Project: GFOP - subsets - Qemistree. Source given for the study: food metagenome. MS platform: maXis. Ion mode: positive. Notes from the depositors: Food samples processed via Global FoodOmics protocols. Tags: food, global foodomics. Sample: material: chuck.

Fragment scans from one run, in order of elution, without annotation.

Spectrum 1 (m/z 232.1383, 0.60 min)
70.0677:45 85.0289:999 110.0715:228 144.1003:154 156.0769:290 173.0807:128

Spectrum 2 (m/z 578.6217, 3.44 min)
70.0662:245 110.0714:537 126.0543:335 141.1021:975 156.0767:823 169.0966:999 195.1131:211 255.1443:204 266.1488:212 298.1392:578 395.1935:275 397.2082:198 495.2190:260 522.5906:206

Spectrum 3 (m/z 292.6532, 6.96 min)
86.0982:188 104.1051:157 112.9904:145 124.9980:555 128.9847:120 131.0015:129 162.9429:120 180.9548:158 181.0272:221 184.0720:999 198.9659:165 216.9792:253 240.0978:305 265.1091:104

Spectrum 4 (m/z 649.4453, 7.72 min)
137.0562:20 184.0725:484 185.0728:53 211.0948:25 649.4463:999

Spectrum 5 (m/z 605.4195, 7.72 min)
184.0724:954 185.0762:47 605.4202:999

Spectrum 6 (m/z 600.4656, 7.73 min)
89.0598:496 122.0595:201 133.0844:865 140.0698:81 158.0799:272 176.0925:106 177.1106:628 184.0719:999 220.0367:121 221.1326:90 341.3026:161 415.2526:598 416.2534:119 544.3360:307

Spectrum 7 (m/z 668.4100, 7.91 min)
137.0585:199 184.0717:229 341.3036:107 477.3567:999 478.3562:249 479.3610:47 622.0284:420 623.0298:65

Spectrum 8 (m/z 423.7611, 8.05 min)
85.0284:999 144.1020:248 163.0151:99 184.0736:307 229.0687:166 247.0838:287 351.1812:293 369.1934:271 369.2982:498 387.1969:165 419.2528:151

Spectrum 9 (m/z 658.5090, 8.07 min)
89.0603:342 133.0850:999 134.0874:65 177.1110:598 178.1147:79 184.0717:904 185.0717:71 204.0396:80 221.1382:210 327.2033:61 415.2497:80 459.2787:619 460.2832:126 658.5076:210

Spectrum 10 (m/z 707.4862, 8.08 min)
184.0727:999 185.0710:42 341.3066:71 707.4877:938

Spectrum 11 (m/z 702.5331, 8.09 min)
133.0843:79 177.1115:55 184.0726:999 439.3413:119 503.3083:45 516.3726:54 702.5334:46

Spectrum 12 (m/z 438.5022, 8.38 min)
184.0724:56 383.3151:33 436.3932:56 438.5019:999

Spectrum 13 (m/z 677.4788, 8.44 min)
184.0719:480 185.0758:23 285.1686:20 677.4788:999

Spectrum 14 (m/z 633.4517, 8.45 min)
184.0723:335 185.0740:20 493.3857:20 633.4517:999

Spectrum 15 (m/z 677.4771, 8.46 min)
184.0708:999 185.0744:130 495.4009:306 496.4050:61 677.4783:388

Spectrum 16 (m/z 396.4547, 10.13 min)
184.0716:100 264.2649:77 396.4564:999

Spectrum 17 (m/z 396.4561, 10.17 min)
184.0725:148 264.2650:88 396.4563:999

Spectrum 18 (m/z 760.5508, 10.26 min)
179.1431:45 184.0723:999 185.0761:59 277.2158:65 307.2993:53 335.2570:240 336.2607:52 351.2516:52 392.2911:49 617.5130:146 618.5176:65

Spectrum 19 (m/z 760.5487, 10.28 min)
184.0726:999 185.0768:58 277.2150:59 307.2975:99 335.2575:449 336.2603:98 351.2522:80 374.1713:54 392.2921:87 585.5231:47 601.5146:42 617.5122:102 618.5176:46 756.9907:44

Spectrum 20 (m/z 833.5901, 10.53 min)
184.0727:999 185.0751:69 651.5337:393 652.5390:134 831.5729:42

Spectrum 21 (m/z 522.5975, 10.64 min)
184.0735:346 270.3166:51 381.3361:31 520.5833:63 522.5952:999

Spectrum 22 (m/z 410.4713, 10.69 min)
174.9870:30 184.0744:46 410.4718:999

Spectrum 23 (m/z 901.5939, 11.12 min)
87.0416:47 296.0497:70 533.3217:46 591.3771:45 601.5208:142 649.4158:42 707.4488:35 765.5122:38 897.7556:197 898.7557:252 899.1288:50 899.6177:57 899.7559:144 901.5956:999

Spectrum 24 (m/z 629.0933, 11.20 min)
586.4438:56 629.0907:999

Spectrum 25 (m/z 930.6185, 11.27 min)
87.0450:43 184.0733:119 326.0608:78 475.2859:61 533.3299:38 591.3669:39 649.4153:54 707.4498:43 760.5814:70 761.5848:45 765.4940:43 782.5560:34 928.1279:37 930.6129:999

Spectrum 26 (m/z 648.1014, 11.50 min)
87.0435:50 264.2664:168 282.2822:51 510.3228:48 632.4184:41 648.1006:999

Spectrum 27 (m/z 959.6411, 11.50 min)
87.0436:46 99.0803:61 175.1321:42 533.3324:93 591.3797:44 649.4227:61 707.4498:74 765.5068:45 823.5346:47 957.1606:75 957.6626:39 959.6359:999

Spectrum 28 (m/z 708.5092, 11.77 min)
439.2024:108 495.2644:591 496.2671:220 551.3273:951 552.3292:319 553.3353:64 607.3889:999 608.3913:392 609.3958:75 663.4516:879 664.4541:492 665.4604:120 708.5087:48

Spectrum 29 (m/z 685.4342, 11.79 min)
685.4340:999

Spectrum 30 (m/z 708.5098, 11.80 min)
439.2031:99 495.2650:524 496.2678:209 551.3269:832 552.3307:286 553.3349:68 607.3892:999 608.3939:371 609.3930:74 663.4523:858 664.4542:411 665.4594:96 708.5095:49

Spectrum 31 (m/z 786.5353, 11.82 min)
123.0915:87 124.0863:999 125.0826:219 146.9790:175 184.0713:157 495.2615:58 551.3226:79 599.4989:73 600.5010:76 607.3978:69 663.4503:72 724.4896:83 783.5660:171 784.5778:70

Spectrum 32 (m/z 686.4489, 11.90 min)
359.2034:26 394.7366:25 423.2678:24 452.2869:33 475.2876:47 481.3083:36 510.3329:35 533.3270:25 539.3464:31 591.3638:40 649.4042:25 670.7794:72 672.1152:24 686.4476:999

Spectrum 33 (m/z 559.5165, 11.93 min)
559.3842:16 559.5165:999

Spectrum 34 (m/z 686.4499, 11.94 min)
423.2611:53 481.3044:29 533.3229:35 649.4067:33 670.7902:38 671.1090:63 671.7849:34 686.4506:999

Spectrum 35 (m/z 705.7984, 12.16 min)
359.2014:30 423.2636:80 423.7681:36 452.2916:37 481.3010:64 591.3686:44 641.5062:203 690.7950:65 703.5656:47 705.7977:999

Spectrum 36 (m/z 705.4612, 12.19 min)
417.2430:52 423.2719:77 641.5093:122 690.1258:77 690.4683:60 705.4647:999

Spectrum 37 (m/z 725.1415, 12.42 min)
394.2419:70 423.2602:59 510.3264:100 510.8245:72 655.4285:51 685.4358:56 686.4297:51 710.1424:70 725.1434:999

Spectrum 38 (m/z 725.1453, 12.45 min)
394.2411:54 510.3315:80 685.4267:60 709.8017:51 710.1394:53 725.1467:999

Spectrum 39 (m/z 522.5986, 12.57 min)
520.5845:54 522.5966:999

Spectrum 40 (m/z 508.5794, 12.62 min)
506.5621:71 508.5814:999

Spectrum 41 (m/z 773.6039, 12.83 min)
184.0723:86 307.1911:42 405.2609:757 406.2652:217 407.2701:54 773.6044:999

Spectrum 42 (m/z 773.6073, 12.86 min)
184.0727:65 307.1838:33 405.2605:634 406.2654:159 407.2775:28 773.6055:999

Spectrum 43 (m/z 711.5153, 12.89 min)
643.5283:999 644.5334:469 645.5296:99

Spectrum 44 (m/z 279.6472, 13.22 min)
104.1055:152 124.9993:708 136.9314:144 154.9438:224 166.0645:188 172.9511:182 181.0247:143 184.0719:999 185.0724:142 190.9635:163 198.9672:262 210.9195:170 216.9758:238 240.0970:260
